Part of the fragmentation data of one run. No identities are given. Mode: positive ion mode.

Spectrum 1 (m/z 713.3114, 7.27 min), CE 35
peak_mz;abundance %
136.076;100
457.211;21
532.242;20
223.108;18
447.226;16
475.220;15
429.215;13
312.156;10
133.086;10
197.129;8
89.060;8
402.168;8
205.098;7
182.081;6
489.201;6
239.103;5
91.054;5
177.112;4
266.031;4
119.836;4
279.026;4
86.096;4
206.822;4
123.058;4
130.014;3
251.102;3
93.876;3

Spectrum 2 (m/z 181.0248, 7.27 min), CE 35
peak_mz;abundance %
139.987;100
181.025;25
122.961;24
62.929;19
79.955;13
121.977;11
163.003;9
149.983;6
63.942;5
125.145;5
81.911;5

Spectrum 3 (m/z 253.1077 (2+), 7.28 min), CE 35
peak_mz;abundance %
170.047;100
153.021;64
177.101;36
101.094;24
125.107;18
173.462;17
128.025;16
184.156;16
147.366;13
147.355;13
147.347;12
147.338;11
142.133;10
71.447;8
147.378;8
99.134;8
253.107;8
93.998;7
108.882;7
243.606;7
109.574;7
333.333;7
224.485;7
215.198;7
76.956;7
168.197;7
166.700;7
109.159;7
84.706;7
107.465;7
86.408;6

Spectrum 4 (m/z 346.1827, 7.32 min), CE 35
peak_mz;abundance %
60.055;100
304.229;47
75.026;38
93.036;37
117.073;16
110.105;15
243.933;14
124.010;14
325.322;13

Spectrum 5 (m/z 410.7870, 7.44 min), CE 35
peak_mz;abundance %
70.065;100
151.931;62
236.007;53
64.886;53
281.128;51
378.890;51
102.857;49
254.839;48
165.066;45
96.032;45

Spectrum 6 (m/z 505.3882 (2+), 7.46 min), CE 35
peak_mz;abundance %
133.085;100
147.359;62
147.349;49
173.464;43
541.449;42
966.734;42
419.038;40
1006.159;40
362.219;38
147.379;36
194.160;36
147.368;35
489.474;34
332.628;31
147.340;31
508.122;31
189.831;31
338.810;30
557.938;29
173.457;28
150.673;28
170.572;27
142.505;25
136.573;25
124.445;22
120.637;22
102.067;20
115.868;19
104.562;19
100.419;18
103.118;18

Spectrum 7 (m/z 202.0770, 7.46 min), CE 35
peak_mz;abundance %
202.077;100
127.834;3
102.091;3
62.087;3

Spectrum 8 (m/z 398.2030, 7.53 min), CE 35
peak_mz;abundance %
70.065;100
285.154;28
188.101;19
309.806;17
157.985;16
143.823;16
228.985;16
131.086;16
180.092;16
234.746;15

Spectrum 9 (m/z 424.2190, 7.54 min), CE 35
peak_mz;abundance %
239.148;100
133.086;75
89.059;62
97.082;47
70.065;45
292.060;43
149.891;43
219.127;42

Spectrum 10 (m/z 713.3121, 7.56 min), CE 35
peak_mz;abundance %
136.076;100
532.243;23
223.108;18
447.226;17
457.210;15
429.215;13
402.168;12
475.221;12
182.082;9
239.104;7
489.201;7
225.124;7
312.157;6
197.129;6
193.098;6
119.049;5
165.055;5
205.098;5
221.092;5
177.103;4
91.054;4
89.060;4
188.071;3
504.248;3
294.146;3
84.044;3
251.104;3
119.045;2
677.294;2
593.302;2
86.096;2
164.970;2
308.124;2
152.893;2
190.043;2
131.024;2

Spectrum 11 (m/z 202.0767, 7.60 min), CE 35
peak_mz;abundance %
202.077;100
86.096;5
77.952;4
102.091;4
78.962;4

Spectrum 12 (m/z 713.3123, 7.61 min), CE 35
peak_mz;abundance %
136.076;100
137.079;27
133.086;27
533.242;18
89.060;18
223.109;17
457.209;15
458.213;13
430.217;13
197.128;11
239.103;10
366.442;10
486.840;9
447.226;9
593.311;9
177.102;9
268.064;8
185.791;8
119.049;8
135.007;8

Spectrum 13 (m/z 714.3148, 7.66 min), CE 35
peak_mz;abundance %
89.060;100
655.336;73
170.014;70
646.489;68
558.002;65
191.871;63
99.125;62
233.999;62
333.253;61

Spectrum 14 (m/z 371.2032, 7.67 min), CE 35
peak_mz;abundance %
70.065;100
89.059;76
231.233;56
269.206;50
187.131;49

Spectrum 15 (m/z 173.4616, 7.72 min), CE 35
peak_mz;abundance %
86.060;100
114.054;66
69.033;44
72.080;34
63.984;34
87.897;33
159.076;33
97.932;28

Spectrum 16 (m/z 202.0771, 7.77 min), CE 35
peak_mz;abundance %
202.077;100
58.065;4
100.075;4
114.981;3
61.024;3
91.068;3
57.083;3

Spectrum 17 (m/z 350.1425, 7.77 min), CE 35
peak_mz;abundance %
350.143;100
333.113;9
67.966;8
68.983;8
150.193;8
145.932;8
114.874;7

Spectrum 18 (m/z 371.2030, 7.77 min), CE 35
peak_mz;abundance %
371.203;100
70.065;95
84.116;26
113.950;26
181.868;25
188.114;25
185.869;24
124.967;24
82.105;22

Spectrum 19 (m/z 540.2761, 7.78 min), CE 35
peak_mz;abundance %
270.108;100
199.070;82
89.059;69
369.177;57
452.213;44
133.085;40
327.199;39
426.200;38
507.259;36
228.099;30
400.434;28
235.928;28
129.980;26

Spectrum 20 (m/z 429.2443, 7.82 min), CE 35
peak_mz;abundance %
296.123;100
70.065;84
367.161;80
119.855;49
74.066;45
140.000;43
139.100;41
162.983;40
155.080;38

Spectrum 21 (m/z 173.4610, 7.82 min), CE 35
peak_mz;abundance %
86.060;100
114.054;53
61.975;50
55.062;43

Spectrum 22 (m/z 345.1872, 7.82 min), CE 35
peak_mz;abundance %
345.187;100
172.107;21
118.122;16
107.133;15
188.094;14
299.921;14
134.009;14
62.034;14

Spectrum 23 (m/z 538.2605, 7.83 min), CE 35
peak_mz;abundance %
89.059;100
296.122;58
367.161;47
73.028;41
133.085;40
330.844;36
282.278;32
329.301;32
145.085;32
122.147;30
278.962;29

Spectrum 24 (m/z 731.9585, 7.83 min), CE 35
peak_mz;abundance %
89.060;100
133.086;58
87.044;36
177.112;31
386.906;22
633.839;19
519.162;19
574.042;19

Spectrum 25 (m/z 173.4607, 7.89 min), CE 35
peak_mz;abundance %
90.903;100
114.054;71
86.060;68
121.895;61
92.880;59
97.068;53

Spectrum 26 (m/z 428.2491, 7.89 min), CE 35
peak_mz;abundance %
70.065;100
185.127;83
383.190;37
365.680;31
156.871;30
93.018;29
160.115;28
388.658;28

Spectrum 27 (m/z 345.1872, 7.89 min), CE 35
peak_mz;abundance %
345.187;100
172.107;31
70.065;21
319.756;18
92.956;16
147.112;15

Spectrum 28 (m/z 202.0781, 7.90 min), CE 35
peak_mz;abundance %
202.077;100
158.800;3
58.065;3
181.192;3
58.012;3
72.105;3

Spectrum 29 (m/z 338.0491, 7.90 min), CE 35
peak_mz;abundance %
173.457;100
93.857;43
67.551;37
125.616;36
145.421;35
101.718;32
154.283;31
61.339;31
66.576;31
72.896;28

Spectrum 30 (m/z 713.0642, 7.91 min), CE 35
peak_mz;abundance %
285.048;100
287.045;63
283.051;47
179.041;44
177.044;34
338.051;31
340.049;29
232.044;11
289.042;10
181.038;9
230.047;8
336.054;7
393.053;5
627.560;5
88.063;5
399.991;5
130.043;4
342.045;4
313.712;4
234.041;4
333.381;4

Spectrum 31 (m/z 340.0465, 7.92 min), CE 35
peak_mz;abundance %
179.217;100
62.068;77
145.988;68

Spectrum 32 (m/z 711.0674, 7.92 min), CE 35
peak_mz;abundance %
285.048;100
283.051;75
177.044;42
338.052;37
179.041;28
287.045;24
336.055;16
340.049;12
230.047;7
232.044;7
89.060;6
88.064;6
133.086;5
87.044;4
127.109;4
194.071;4
399.889;4
438.109;3
651.677;3
685.220;3
124.041;3
100.089;3
84.005;3
239.151;3
95.108;3

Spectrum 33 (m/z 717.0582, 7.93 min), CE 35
peak_mz;abundance %
287.045;100
285.048;65
179.041;55
289.042;46
340.049;34
342.046;26
181.038;22
177.044;14
283.051;10
232.044;7
494.756;7
338.050;7
675.207;6
562.681;6
633.396;6
528.246;6
346.306;6
349.848;6
401.279;6

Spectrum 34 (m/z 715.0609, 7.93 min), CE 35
peak_mz;abundance %
287.045;100
285.048;99
179.041;56
340.049;40
177.044;35
338.051;33
289.042;28
283.051;27
181.038;22
342.046;15
232.044;8
336.053;6
88.064;5
393.053;5
234.041;5
495.178;4
312.059;4
185.849;4
361.687;3
113.007;3
611.597;3
692.898;3
450.228;3

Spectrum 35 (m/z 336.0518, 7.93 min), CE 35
peak_mz;abundance %
173.464;100
173.455;43
61.144;26
62.070;25
242.437;24
333.041;22
327.685;21
118.748;21
66.248;19
154.795;18

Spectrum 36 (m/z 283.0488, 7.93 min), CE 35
peak_mz;abundance %
89.059;100
101.077;59
56.077;53
105.034;52
149.095;46

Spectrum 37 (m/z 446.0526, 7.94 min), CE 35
peak_mz;abundance %
88.063;100
179.040;96
71.037;83
177.043;83
91.996;49
307.154;48
143.870;48
214.808;46
155.119;46
83.052;44
198.779;44
258.251;44
68.089;43
176.130;42
180.169;40
117.921;40

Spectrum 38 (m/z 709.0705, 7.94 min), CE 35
peak_mz;abundance %
283.051;100
285.048;63
177.044;53
336.055;36
338.052;24
179.041;14
230.047;10
687.898;5
305.262;5
88.064;4
552.034;4
368.731;4
497.875;4
97.029;4
200.801;4

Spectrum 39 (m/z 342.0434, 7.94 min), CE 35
peak_mz;abundance %
173.457;100
173.467;35
67.396;19
83.563;19
77.559;18
73.500;17
64.601;16
186.399;16
266.115;16
112.786;16
138.210;16
131.644;16
64.616;15
72.774;14
137.448;14
100.710;13

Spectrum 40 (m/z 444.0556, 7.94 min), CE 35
peak_mz;abundance %
179.040;100
177.043;97
88.063;75
86.096;53
228.924;52
430.745;48
71.037;48
321.116;46
170.105;44
113.889;44
129.911;42
68.975;38

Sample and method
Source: Homo sapiens
MS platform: Obitrap ID-X Tribrid
Clinical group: deceased body donor
Method: HILIC, positive ESI, metabolomics
Decomposition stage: Fresh
Material: tibial bone
Time: 2-10 days (fresh, pre-placement)
Dataset: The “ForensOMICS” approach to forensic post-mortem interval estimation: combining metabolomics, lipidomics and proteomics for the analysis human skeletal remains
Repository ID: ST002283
